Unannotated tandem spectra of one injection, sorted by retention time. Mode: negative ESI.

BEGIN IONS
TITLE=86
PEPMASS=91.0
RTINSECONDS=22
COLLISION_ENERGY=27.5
59.0 4
71.0 9
74.9 1
89.0 2
90.9 100
END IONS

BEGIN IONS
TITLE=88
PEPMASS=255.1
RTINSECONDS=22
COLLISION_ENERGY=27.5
119.9 1
147.9 2
172.1 3
179.1 2
192.0 1
197.0 2
210.2 3
211.1 1
212.1 3
214.2 1
236.8 100
238.0 17
247.5 4
255.2 35
END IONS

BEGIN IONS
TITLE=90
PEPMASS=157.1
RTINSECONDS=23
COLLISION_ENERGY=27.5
59.0 1
71.0 1
95.0 2
110.9 2
112.0 1
112.9 7
114.1 2
120.9 1
124.9 1
127.1 1
129.1 1
138.0 1
139.1 6
157.1 100
END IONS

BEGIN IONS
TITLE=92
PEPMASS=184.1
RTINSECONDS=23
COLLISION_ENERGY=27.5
89.0 31
97.1 9
101.1 26
108.9 27
121.2 10
125.1 17
139.0 100
140.1 12
141.0 33
150.7 10
152.9 12
154.9 10
164.9 83
184.1 11
END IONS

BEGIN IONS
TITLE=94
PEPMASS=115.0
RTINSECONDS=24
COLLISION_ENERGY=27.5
71.0 1
97.0 1
114.9 100
END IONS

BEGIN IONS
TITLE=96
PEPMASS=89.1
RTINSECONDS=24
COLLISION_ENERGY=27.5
70.9 1
88.9 100
END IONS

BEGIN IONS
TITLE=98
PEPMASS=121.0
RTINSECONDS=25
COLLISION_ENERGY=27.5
77.0 4
93.9 1
121.0 100
END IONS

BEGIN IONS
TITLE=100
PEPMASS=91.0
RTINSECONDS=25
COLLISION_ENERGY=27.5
59.0 5
71.0 7
89.0 4
91.1 100
END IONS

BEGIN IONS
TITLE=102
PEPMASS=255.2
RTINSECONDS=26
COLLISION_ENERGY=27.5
137.1 5
176.3 8
183.1 5
193.1 13
210.9 20
211.9 11
231.7 16
233.6 7
235.7 20
236.8 100
238.2 12
240.3 16
247.3 5
255.3 26
END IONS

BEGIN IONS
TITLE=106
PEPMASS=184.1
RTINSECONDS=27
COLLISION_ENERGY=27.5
72.9 7
89.0 25
92.9 12
101.0 19
109.0 21
115.0 9
125.0 14
139.0 74
140.1 11
140.8 11
153.2 18
154.3 10
165.1 100
167.1 9
END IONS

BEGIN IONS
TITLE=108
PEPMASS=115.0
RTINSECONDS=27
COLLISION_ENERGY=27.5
59.0 1
70.9 2
97.0 1
114.9 100
END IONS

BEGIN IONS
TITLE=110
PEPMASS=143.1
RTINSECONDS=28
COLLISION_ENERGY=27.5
59.0 1
97.1 1
99.0 6
99.9 2
101.0 1
102.1 2
112.4 1
113.0 2
115.2 2
123.7 3
124.9 4
126.1 1
143.0 100
END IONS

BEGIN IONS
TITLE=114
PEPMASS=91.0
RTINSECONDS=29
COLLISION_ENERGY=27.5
59.0 5
71.0 5
88.9 3
90.9 100
END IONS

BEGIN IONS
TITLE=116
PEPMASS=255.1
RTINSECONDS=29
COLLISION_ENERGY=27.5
165.0 3
166.0 2
192.0 11
211.1 14
225.9 17
229.1 2
233.5 6
235.9 10
236.9 100
237.7 10
238.3 4
240.3 3
245.0 3
255.0 20
END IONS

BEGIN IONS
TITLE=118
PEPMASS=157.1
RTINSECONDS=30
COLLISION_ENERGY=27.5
70.9 1
95.0 1
100.8 1
113.0 11
114.0 1
115.1 1
127.9 1
128.9 2
139.1 7
140.2 1
157.1 100
END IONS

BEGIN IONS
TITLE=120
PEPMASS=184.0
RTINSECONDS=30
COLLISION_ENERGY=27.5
68.9 9
89.0 45
92.8 12
100.9 15
109.0 43
120.9 7
125.0 25
139.0 100
140.1 8
141.0 14
153.0 13
155.1 7
165.0 87
184.0 8
END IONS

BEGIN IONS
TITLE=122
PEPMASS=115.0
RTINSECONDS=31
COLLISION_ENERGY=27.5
71.0 2
97.1 1
115.0 100
END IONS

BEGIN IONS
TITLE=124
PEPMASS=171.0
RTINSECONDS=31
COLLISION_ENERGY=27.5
59.1 1
75.1 1
81.1 4
84.0 1
87.2 4
97.1 3
99.2 2
124.9 1
126.2 13
127.1 80
141.0 2
142.7 1
153.1 32
171.1 100
END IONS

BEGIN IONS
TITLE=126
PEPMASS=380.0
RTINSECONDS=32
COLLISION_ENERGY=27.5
158.8 10
176.9 2
181.0 2
264.1 4
279.0 1
282.0 100
283.0 9
292.0 2
336.1 6
361.1 1
362.1 10
END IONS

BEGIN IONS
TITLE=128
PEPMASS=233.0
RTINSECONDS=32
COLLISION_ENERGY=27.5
127.0 2
144.9 100
171.1 20
214.9 6
END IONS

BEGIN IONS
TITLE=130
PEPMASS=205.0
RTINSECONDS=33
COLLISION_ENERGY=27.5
125.0 100
131.0 1
143.0 3
161.1 11
187.0 69
END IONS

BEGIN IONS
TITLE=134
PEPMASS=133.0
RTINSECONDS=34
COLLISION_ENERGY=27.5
71.0 2
86.9 2
114.9 67
132.9 100
END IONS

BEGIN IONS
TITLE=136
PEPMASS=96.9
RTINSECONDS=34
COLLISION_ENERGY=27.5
79.0 1
97.0 100
END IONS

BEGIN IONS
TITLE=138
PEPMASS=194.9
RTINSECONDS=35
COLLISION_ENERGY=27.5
96.9 6
177.0 100
END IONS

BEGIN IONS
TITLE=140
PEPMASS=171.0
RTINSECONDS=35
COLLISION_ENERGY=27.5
78.9 100
127.0 2
152.9 3
171.0 4
END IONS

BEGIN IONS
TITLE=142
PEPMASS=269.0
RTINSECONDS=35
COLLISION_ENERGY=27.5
96.9 1
170.9 100
251.0 4
END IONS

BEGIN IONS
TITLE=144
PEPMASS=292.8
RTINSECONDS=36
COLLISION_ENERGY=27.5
194.9 100
END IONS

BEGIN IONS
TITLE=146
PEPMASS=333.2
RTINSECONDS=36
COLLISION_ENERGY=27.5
152.9 100
153.9 3
171.0 2
241.0 63
242.0 3
END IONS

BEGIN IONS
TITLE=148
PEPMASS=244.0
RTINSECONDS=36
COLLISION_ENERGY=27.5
96.9 100
145.1 2
146.1 60
168.0 3
179.8 2
181.2 24
181.9 84
197.8 5
198.6 7
199.7 76
END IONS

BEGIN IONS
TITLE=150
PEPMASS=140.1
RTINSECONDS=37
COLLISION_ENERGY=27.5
78.9 100
139.9 45
END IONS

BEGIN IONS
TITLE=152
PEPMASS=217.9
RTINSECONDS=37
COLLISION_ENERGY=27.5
168.2 100
END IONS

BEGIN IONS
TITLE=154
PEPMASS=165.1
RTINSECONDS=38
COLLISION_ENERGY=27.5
57.1 2
75.1 7
85.0 3
99.0 2
111.0 1
124.0 1
128.9 36
146.9 100
165.0 17
END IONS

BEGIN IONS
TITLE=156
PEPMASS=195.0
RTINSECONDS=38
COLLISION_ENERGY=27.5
75.0 1
99.0 2
129.1 100
159.0 8
177.0 19
END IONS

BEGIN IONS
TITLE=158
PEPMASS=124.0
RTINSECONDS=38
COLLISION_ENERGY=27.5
124.0 100
END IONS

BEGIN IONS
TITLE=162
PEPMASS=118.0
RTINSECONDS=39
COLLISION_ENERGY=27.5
73.0 1
74.0 4
89.0 1
118.1 100
END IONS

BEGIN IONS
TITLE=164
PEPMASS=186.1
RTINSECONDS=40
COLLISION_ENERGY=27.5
91.0 18
91.9 19
93.1 17
116.1 19
121.9 13
124.0 34
140.9 15
146.2 27
147.0 43
148.0 46
165.4 18
166.1 42
167.0 100
168.0 42
END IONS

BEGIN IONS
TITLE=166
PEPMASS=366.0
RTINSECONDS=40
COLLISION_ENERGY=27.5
143.1 5
161.0 6
179.0 100
180.0 5
183.9 3
184.9 15
186.0 29
276.0 15
279.9 5
281.0 5
306.1 5
310.9 5
320.8 5
348.1 5
END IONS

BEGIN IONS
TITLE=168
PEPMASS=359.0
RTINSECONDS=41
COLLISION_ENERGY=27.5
171.1 13
179.1 15
209.1 5
220.9 31
260.0 6
272.9 42
273.9 100
274.9 25
288.9 22
297.1 10
303.1 6
314.2 7
315.0 11
340.9 10
END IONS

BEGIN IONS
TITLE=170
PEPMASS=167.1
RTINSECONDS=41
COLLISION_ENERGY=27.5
95.9 1
117.1 1
124.0 32
125.0 1
166.9 100
END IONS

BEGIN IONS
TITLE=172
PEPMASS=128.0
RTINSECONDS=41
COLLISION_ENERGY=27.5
127.9 100
END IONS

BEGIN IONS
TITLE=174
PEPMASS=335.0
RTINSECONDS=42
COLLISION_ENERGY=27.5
167.2 100
END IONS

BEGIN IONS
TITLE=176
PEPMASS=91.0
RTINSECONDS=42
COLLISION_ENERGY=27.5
59.1 2
71.1 3
89.1 3
91.1 100
END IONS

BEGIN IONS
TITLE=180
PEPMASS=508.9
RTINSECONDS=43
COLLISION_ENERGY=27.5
166.9 100
END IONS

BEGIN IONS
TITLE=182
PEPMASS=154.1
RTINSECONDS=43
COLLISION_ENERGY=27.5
93.0 2
108.0 1
109.0 2
110.0 2
118.0 1
136.0 22
136.9 21
153.9 100
END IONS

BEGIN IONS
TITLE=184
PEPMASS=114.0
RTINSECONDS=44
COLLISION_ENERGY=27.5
114.0 100
END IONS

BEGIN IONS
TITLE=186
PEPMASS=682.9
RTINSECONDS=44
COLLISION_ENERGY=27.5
221.0 4
263.1 2
280.4 1
281.0 6
323.1 5
340.9 100
442.9 2
502.8 8
520.4 1
521.0 2
592.9 2
604.7 4
622.4 3
623.0 10
END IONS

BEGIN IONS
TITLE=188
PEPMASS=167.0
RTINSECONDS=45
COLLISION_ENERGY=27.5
102.0 1
107.0 5
123.9 44
125.0 1
126.1 1
149.0 1
167.0 100
END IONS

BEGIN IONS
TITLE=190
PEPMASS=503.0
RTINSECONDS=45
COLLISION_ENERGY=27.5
161.1 14
179.1 15
221.1 23
262.2 2
263.1 13
280.9 33
323.1 1
340.9 23
400.9 2
425.0 100
442.4 1
443.1 7
466.9 4
484.9 72
END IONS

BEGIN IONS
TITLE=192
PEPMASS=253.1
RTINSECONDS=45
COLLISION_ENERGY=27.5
87.0 4
89.0 24
90.9 10
100.9 32
106.7 2
113.0 23
119.0 31
125.0 3
130.9 12
143.0 36
149.0 4
150.9 11
160.9 48
179.0 100
END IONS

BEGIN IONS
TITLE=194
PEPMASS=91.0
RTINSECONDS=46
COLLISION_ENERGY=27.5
58.9 5
71.0 7
89.0 4
90.9 100
END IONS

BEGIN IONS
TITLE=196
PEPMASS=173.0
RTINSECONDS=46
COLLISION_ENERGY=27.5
129.1 2
131.0 100
155.1 2
156.1 13
173.1 5
END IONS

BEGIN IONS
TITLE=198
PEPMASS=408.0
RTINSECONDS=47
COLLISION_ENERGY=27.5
136.0 1
137.0 2
154.0 100
321.1 1
END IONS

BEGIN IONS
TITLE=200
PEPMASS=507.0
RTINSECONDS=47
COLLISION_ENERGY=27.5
253.0 100
END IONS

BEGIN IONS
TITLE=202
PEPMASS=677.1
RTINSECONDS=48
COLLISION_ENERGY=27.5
221.2 4
262.9 2
280.8 6
323.2 4
341.1 55
383.1 4
424.5 4
425.1 20
443.0 8
484.9 7
503.0 100
END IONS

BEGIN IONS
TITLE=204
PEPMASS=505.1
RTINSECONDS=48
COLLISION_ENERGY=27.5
161.0 6
178.9 39
180.0 20
221.1 9
280.8 7
281.9 8
323.1 22
324.1 31
325.1 7
341.0 84
342.0 100
425.3 7
426.0 31
485.9 10
END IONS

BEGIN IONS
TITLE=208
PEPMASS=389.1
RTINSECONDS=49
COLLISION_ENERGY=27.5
122.0 2
165.0 49
285.0 34
328.1 17
329.0 2
345.1 2
372.0 100
END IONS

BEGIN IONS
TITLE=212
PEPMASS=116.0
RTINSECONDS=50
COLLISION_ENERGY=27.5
116.1 100
END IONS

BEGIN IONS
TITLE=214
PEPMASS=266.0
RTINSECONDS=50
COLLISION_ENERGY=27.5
178.1 13
222.0 100
223.1 1
END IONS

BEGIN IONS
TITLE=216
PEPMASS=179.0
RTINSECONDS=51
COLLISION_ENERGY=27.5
77.0 1
135.9 35
137.0 1
142.9 1
161.1 3
178.9 100
END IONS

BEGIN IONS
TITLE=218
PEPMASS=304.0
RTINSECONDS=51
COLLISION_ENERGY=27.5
148.9 3
178.1 2
180.0 2
222.0 4
224.0 100
225.0 4
260.0 2
END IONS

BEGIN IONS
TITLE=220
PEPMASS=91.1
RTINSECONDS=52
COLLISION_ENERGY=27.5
59.0 7
70.9 9
89.0 3
91.0 100
END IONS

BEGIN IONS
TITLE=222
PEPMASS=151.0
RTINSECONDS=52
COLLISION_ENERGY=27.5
108.0 6
151.0 100
END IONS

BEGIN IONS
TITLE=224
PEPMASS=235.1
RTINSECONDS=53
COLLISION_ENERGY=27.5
80.9 10
106.9 63
124.0 100
124.8 6
126.9 21
153.0 7
154.0 2
171.0 29
172.0 4
190.0 9
191.1 4
207.0 5
220.0 8
235.0 21
END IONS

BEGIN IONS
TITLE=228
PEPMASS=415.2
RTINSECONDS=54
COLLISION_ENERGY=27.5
130.8 4
143.1 16
148.9 3
161.0 16
179.0 100
221.1 18
235.1 10
244.8 5
253.1 21
263.1 6
280.3 3
281.0 6
322.9 5
340.9 8
END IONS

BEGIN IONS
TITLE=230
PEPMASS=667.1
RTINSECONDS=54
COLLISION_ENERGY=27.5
323.1 13
341.0 79
342.0 41
383.2 20
424.9 18
442.8 14
485.1 15
503.0 100
504.0 83
587.1 15
588.1 28
606.0 28
647.4 18
648.1 17
END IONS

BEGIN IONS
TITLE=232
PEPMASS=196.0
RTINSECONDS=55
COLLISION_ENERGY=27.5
72.1 3
109.0 2
123.1 2
128.9 2
134.0 8
135.0 38
152.0 55
153.0 1
179.0 100
180.1 1
END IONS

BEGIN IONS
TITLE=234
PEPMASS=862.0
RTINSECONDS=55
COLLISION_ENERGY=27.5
323.1 5
341.0 13
383.2 2
424.9 3
442.9 2
503.0 37
545.3 8
587.1 15
604.2 2
605.0 15
647.0 3
665.0 100
END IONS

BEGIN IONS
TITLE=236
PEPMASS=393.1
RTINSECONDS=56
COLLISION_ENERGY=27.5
196.1 100
END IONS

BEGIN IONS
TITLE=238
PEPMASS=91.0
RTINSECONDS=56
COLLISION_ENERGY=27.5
59.0 6
70.9 10
89.0 4
91.0 100
END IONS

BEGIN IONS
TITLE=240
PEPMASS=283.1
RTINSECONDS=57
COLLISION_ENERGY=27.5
150.9 100
152.0 4
END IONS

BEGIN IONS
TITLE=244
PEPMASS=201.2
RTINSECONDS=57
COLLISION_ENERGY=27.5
113.2 1
114.1 2
131.1 1
156.0 100
157.2 2
168.1 2
169.9 1
183.1 4
END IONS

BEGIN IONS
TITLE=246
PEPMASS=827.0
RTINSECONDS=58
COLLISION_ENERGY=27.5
323.0 97
340.9 11
424.9 5
442.9 5
502.5 8
503.1 36
545.3 21
587.1 45
605.0 19
665.0 100
707.2 28
749.1 42
767.1 17
809.0 9
END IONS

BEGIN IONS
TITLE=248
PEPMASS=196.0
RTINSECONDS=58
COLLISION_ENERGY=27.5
72.0 3
78.9 2
109.0 2
129.0 3
133.9 10
135.0 36
152.0 51
153.1 2
166.9 1
176.9 2
179.0 100
180.0 2
END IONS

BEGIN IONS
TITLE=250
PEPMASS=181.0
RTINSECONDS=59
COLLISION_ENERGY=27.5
122.0 5
137.3 9
137.9 67
139.1 4
181.0 100
END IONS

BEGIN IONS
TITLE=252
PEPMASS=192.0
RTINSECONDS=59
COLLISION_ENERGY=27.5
148.0 100
END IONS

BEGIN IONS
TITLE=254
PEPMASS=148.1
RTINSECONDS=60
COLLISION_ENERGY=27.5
104.0 1
106.1 1
119.0 6
120.0 5
148.0 100
END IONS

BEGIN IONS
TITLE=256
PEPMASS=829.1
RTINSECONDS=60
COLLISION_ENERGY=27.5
323.1 14
340.9 19
503.0 46
504.1 15
545.2 10
587.0 17
587.9 8
604.9 22
605.9 7
665.0 100
666.1 37
749.1 12
750.1 12
767.1 15
END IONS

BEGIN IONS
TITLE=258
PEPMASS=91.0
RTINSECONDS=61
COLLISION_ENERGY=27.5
59.0 7
71.1 9
89.1 4
90.9 100
END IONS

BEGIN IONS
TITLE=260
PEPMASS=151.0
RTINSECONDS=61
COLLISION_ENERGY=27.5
50.1 11
100.0 13
136.0 1
151.0 100
END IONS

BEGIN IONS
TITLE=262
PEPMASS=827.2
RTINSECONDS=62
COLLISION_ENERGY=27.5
323.1 2
341.0 11
383.2 6
442.9 13
485.2 6
503.0 57
545.3 4
586.9 14
605.2 3
665.0 100
707.3 11
749.0 35
766.5 3
767.1 19
END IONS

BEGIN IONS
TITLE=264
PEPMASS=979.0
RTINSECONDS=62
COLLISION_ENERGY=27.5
323.0 10
432.2 2
503.2 5
545.3 2
586.8 4
604.9 7
664.9 19
707.1 6
749.1 4
767.0 8
827.2 100
END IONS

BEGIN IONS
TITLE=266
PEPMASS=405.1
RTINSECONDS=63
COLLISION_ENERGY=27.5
151.0 100
272.8 5
282.3 3
283.0 7
END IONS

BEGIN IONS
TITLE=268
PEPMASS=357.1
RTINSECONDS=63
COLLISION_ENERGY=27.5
275.1 1
277.1 100
278.1 14
END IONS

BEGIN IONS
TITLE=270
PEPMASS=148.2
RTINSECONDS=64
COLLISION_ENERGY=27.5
92.0 1
100.0 13
101.1 1
103.9 4
105.1 2
106.0 1
117.9 1
118.9 4
120.1 12
121.1 2
128.9 5
130.0 2
130.8 2
147.9 100
END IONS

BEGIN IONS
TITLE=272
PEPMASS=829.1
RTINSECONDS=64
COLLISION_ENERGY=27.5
323.0 29
340.9 8
503.0 50
504.0 15
545.2 11
587.1 22
588.1 11
604.9 15
665.0 100
666.1 40
749.2 18
750.0 13
767.0 17
768.1 7
END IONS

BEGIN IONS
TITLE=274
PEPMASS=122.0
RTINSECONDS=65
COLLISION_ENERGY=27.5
78.0 10
121.9 100
END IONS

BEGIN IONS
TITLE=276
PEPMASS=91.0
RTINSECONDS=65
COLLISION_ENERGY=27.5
59.0 6
71.0 10
88.9 5
90.9 100
END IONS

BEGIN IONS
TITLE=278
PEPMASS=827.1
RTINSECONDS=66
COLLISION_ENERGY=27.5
341.0 22
383.2 5
424.9 5
442.9 4
485.2 3
503.0 67
545.4 18
586.4 3
587.0 16
604.9 23
665.1 100
707.3 19
749.1 27
767.1 21
END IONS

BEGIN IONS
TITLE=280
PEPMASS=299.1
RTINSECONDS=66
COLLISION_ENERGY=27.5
167.0 100
168.0 3
END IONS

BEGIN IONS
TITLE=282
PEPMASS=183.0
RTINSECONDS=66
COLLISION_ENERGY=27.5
139.1 3
164.9 100
END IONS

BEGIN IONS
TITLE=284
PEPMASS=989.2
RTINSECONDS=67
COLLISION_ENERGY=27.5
323.1 24
501.9 2
502.9 17
545.3 6
587.1 12
605.0 3
665.0 45
707.3 13
749.1 20
767.0 8
827.0 100
869.2 6
911.1 5
929.2 4
END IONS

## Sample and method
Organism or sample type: Rattus norvegicus
Mass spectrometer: Thermo Q Exactive Orbitrap
Run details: material: brain tissue; method: negative mode, reversed phase C18-PFP; chromatography: Reversed phase; ACE Excel 2 C18-PFP (100 x 2.1mm, 2um)
Dataset: Cocaine administration and withdrawal
Repository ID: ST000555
